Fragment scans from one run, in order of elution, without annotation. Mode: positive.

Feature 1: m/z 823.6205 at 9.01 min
mz:
171.1349, 199.1690, 227.1997, 228.2032, 233.1817, 255.2376, 283.2546, 359.2845, 403.2755, 492.3721, 757.5556, 758.5408, 821.5946, 823.6098
rel. int.:
4.0, 4.7, 100.0, 12.0, 3.6, 4.5, 4.0, 4.2, 2.5, 2.5, 14.6, 5.1, 3.4, 7.2

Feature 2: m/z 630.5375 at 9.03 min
mz:
95.0852, 115.1137, 117.0849, 173.1567, 175.1331, 198.1879, 226.2231, 227.2107, 254.2512, 279.2294, 283.2564, 313.2746, 323.2882, 369.2607
rel. int.:
48.9, 36.0, 69.5, 50.7, 56.2, 76.1, 100.0, 38.6, 48.9, 39.0, 55.9, 45.2, 97.5, 33.1

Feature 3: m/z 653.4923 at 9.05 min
mz:
135.0942, 221.1900, 313.2095, 337.1049, 338.1045, 339.3016, 340.2991, 371.2409, 632.4933, 633.5085, 651.4390, 651.5252, 651.5604, 653.4963
rel. int.:
3.7, 3.8, 4.8, 6.2, 4.1, 6.4, 4.0, 11.2, 3.7, 5.3, 3.7, 6.6, 5.3, 100.0

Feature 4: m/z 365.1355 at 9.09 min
mz:
142.8929, 155.1033, 215.1729, 241.1941, 243.1060, 335.1645, 349.3496
rel. int.:
100.0, 42.6, 44.1, 57.4, 80.9, 70.6, 85.3

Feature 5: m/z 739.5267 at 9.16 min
mz:
81.0281, 172.1370, 173.1330, 227.1990, 228.1897, 267.2523, 292.2282, 313.2782, 343.2083, 413.3246, 447.3025, 737.5262, 737.5427, 739.5234
rel. int.:
3.5, 2.9, 6.0, 16.1, 5.6, 3.2, 3.2, 3.6, 3.1, 3.2, 2.8, 5.5, 5.8, 100.0

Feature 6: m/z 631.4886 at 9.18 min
mz:
111.1120, 115.1110, 175.1354, 321.2349, 338.2731, 339.2796, 339.3014, 349.2444, 386.6749, 628.4830, 629.3632, 629.4139, 629.4727, 631.4865
rel. int.:
4.7, 7.2, 6.1, 4.3, 6.8, 4.7, 5.3, 4.0, 4.8, 9.0, 3.9, 11.2, 28.1, 100.0

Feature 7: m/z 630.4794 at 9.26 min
mz:
115.1043, 123.1170, 291.1725, 291.1990, 312.2574, 319.2166, 339.2879, 347.1899, 347.2088, 375.2397, 591.4865, 627.4663, 628.4562, 630.4723
rel. int.:
10.8, 8.8, 16.5, 9.6, 12.0, 18.4, 9.1, 9.0, 9.6, 8.8, 9.8, 24.5, 11.3, 100.0

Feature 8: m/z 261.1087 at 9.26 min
mz:
261.1056, 261.1885
rel. int.:
100.0, 15.8

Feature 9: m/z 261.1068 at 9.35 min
mz:
261.0308, 261.1086
rel. int.:
10.5, 100.0

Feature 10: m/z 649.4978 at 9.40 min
mz:
211.0628, 335.2426, 337.0365, 337.0967, 338.1132, 339.1101, 393.2567, 408.2792, 533.3766, 534.3773, 631.4792, 632.4973, 647.4779, 649.4947
rel. int.:
6.8, 11.8, 6.9, 56.6, 12.2, 6.3, 6.3, 10.4, 49.4, 11.2, 10.7, 8.0, 7.1, 100.0

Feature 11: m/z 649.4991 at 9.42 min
mz:
221.1153, 253.0527, 313.2671, 337.0692, 337.1038, 371.2918, 407.2697, 479.3374, 519.3671, 533.2760, 533.3838, 535.3763, 632.5327, 649.5020
rel. int.:
8.0, 8.6, 11.3, 11.8, 42.7, 9.9, 17.3, 7.8, 12.8, 7.3, 30.2, 7.8, 9.6, 100.0

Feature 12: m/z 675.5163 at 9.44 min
mz:
211.0607, 267.1227, 281.1313, 319.2276, 337.2275, 339.2901, 365.0726, 365.1422, 420.2857, 433.2903, 519.3689, 559.3806, 560.3864, 675.5109
rel. int.:
6.3, 5.2, 5.8, 3.9, 3.9, 4.5, 3.9, 9.5, 6.4, 10.0, 5.0, 24.3, 4.8, 100.0

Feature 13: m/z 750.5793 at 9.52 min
mz:
160.1196, 227.2004, 247.2064, 255.2431, 310.2785, 323.2904, 456.3264, 471.3042, 711.9429, 731.5829, 734.6080, 747.5480, 748.5577, 748.6035
rel. int.:
31.6, 100.0, 30.5, 32.8, 31.6, 31.1, 42.9, 53.1, 50.8, 36.2, 33.9, 40.7, 45.8, 40.7

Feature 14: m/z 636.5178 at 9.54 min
mz:
119.0995, 187.0953, 275.1923, 279.2288, 297.2430, 302.8890, 327.2596, 339.2826, 617.5020, 633.3519, 633.5029, 634.0369, 634.4900, 636.5153
rel. int.:
2.0, 1.9, 2.0, 2.3, 4.4, 1.8, 2.1, 1.8, 2.4, 2.2, 28.4, 2.6, 19.3, 100.0

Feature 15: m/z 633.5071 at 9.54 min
mz:
121.0767, 141.1305, 245.2302, 279.2186, 319.2133, 337.0779, 338.2498, 350.2530, 377.2652, 454.3039, 576.2109, 631.4863, 631.9287, 633.5018
rel. int.:
3.5, 2.9, 2.9, 3.0, 4.6, 2.9, 3.1, 3.9, 3.5, 3.3, 3.1, 24.8, 2.8, 100.0

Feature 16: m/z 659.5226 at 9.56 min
mz:
129.8851, 205.1062, 208.1178, 283.2606, 321.2142, 321.2478, 325.2525, 339.2946, 340.2961, 625.4594, 656.5314, 657.4713, 657.5164, 659.5131
rel. int.:
2.3, 2.2, 2.8, 3.4, 5.7, 6.0, 3.3, 3.6, 3.8, 2.1, 2.9, 7.6, 9.5, 100.0

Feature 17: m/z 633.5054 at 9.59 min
mz:
137.1316, 227.2000, 228.2064, 255.2285, 256.2417, 313.2701, 319.2278, 321.2449, 339.2987, 377.2206, 617.5029, 631.3891, 631.4874, 633.5077
rel. int.:
6.0, 29.3, 7.7, 33.9, 6.3, 5.6, 8.3, 4.7, 6.7, 5.2, 8.3, 5.6, 100.0, 97.2

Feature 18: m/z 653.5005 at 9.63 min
mz:
119.0523, 214.1456, 319.2180, 337.0298, 337.1047, 338.0636, 338.1083, 381.1966, 466.3969, 601.5264, 617.4993, 650.5203, 651.5256, 653.4962
rel. int.:
1.1, 1.3, 1.8, 1.6, 28.6, 1.2, 3.5, 1.1, 1.2, 1.1, 1.7, 1.1, 1.4, 100.0

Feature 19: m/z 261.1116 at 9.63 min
mz:
167.0685, 261.1093
rel. int.:
8.5, 100.0

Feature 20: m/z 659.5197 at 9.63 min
mz:
319.2237, 321.2303, 322.2401, 339.2844, 375.2461, 377.2733, 378.2779, 643.4951, 656.5115, 656.9127, 657.3956, 657.5106, 658.0131, 659.5236
rel. int.:
7.3, 5.5, 3.1, 4.1, 3.5, 5.9, 2.8, 1.8, 1.9, 1.9, 6.6, 64.3, 1.6, 100.0

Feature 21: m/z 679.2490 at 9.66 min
mz:
117.0924, 227.1123, 252.2370, 337.1099, 338.1203, 365.0750, 365.1391, 366.0667, 366.1295, 423.2676, 425.3281, 676.5151, 677.1192, 677.5093
rel. int.:
8.7, 8.5, 11.2, 73.7, 10.0, 17.6, 100.0, 10.8, 18.0, 12.3, 9.6, 12.4, 7.8, 12.6

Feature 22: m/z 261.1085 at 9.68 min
mz:
261.0654, 261.1105
rel. int.:
6.8, 100.0

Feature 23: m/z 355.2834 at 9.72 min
mz:
107.0877, 353.1999, 355.2821
rel. int.:
12.5, 10.8, 100.0

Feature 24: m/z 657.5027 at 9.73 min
mz:
117.0871, 227.1306, 233.2409, 275.1281, 283.2574, 319.2201, 320.2209, 343.2253, 375.2078, 375.2425, 377.2912, 654.4985, 655.5007, 657.4985
rel. int.:
3.0, 3.3, 2.8, 3.0, 3.3, 20.4, 3.2, 3.0, 3.0, 3.5, 2.9, 7.4, 6.9, 100.0

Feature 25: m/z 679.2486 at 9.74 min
mz:
227.1048, 291.2339, 337.1024, 338.0989, 365.0510, 365.1349, 366.1360, 367.1519, 427.2892, 648.4426, 676.4602, 676.5578, 677.4679, 677.5282
rel. int.:
3.8, 4.1, 38.0, 6.9, 5.7, 100.0, 13.2, 5.8, 4.0, 3.8, 5.3, 5.8, 4.5, 10.9

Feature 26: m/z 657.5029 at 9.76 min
mz:
101.0941, 221.1356, 311.2859, 319.2222, 320.2139, 320.2344, 339.2915, 345.2053, 375.2334, 386.2715, 620.5559, 654.5035, 655.5045, 657.4946
rel. int.:
5.6, 6.0, 5.5, 14.3, 6.7, 9.3, 7.1, 7.1, 4.6, 4.7, 4.4, 4.6, 9.9, 100.0

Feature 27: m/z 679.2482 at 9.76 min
mz:
207.1352, 226.9525, 243.0842, 257.1617, 337.0538, 337.1029, 338.0989, 365.1366, 366.1379, 399.2304, 460.1973, 462.4396, 675.5345, 677.5131
rel. int.:
3.5, 4.9, 4.0, 4.6, 12.2, 48.1, 16.9, 100.0, 26.9, 3.5, 3.5, 3.8, 3.8, 5.4

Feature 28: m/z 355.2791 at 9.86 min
mz:
118.1074, 197.0511, 226.9435, 278.2291, 284.9500, 323.9337
rel. int.:
48.2, 89.3, 100.0, 55.4, 85.7, 55.4

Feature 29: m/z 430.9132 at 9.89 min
mz:
90.9807, 158.9532, 226.9004, 226.9496, 233.0787, 262.1037, 294.9418, 295.9485, 362.9344, 365.1325, 380.4275, 391.0142, 429.2667, 429.3227
rel. int.:
20.7, 24.2, 10.2, 100.0, 10.2, 9.3, 28.0, 7.8, 31.1, 32.2, 9.6, 9.8, 8.4, 15.8

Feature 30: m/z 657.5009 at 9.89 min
mz:
158.9646, 216.8919, 216.9305, 229.1364, 248.2575, 311.2928, 319.2216, 320.2263, 337.0931, 345.2191, 352.8884, 373.2459, 654.4737, 657.5035
rel. int.:
5.3, 4.9, 5.3, 6.6, 5.9, 5.6, 12.6, 7.9, 8.9, 5.2, 6.7, 5.3, 7.7, 100.0

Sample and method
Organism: Homo sapiens
Acquired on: maXis
Study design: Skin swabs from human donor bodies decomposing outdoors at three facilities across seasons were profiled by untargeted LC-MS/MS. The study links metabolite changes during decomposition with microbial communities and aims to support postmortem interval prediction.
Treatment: decomposition of donor body outdoors
Clinical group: deceased
Extract: 80% methanol
Material: skin swab
Method: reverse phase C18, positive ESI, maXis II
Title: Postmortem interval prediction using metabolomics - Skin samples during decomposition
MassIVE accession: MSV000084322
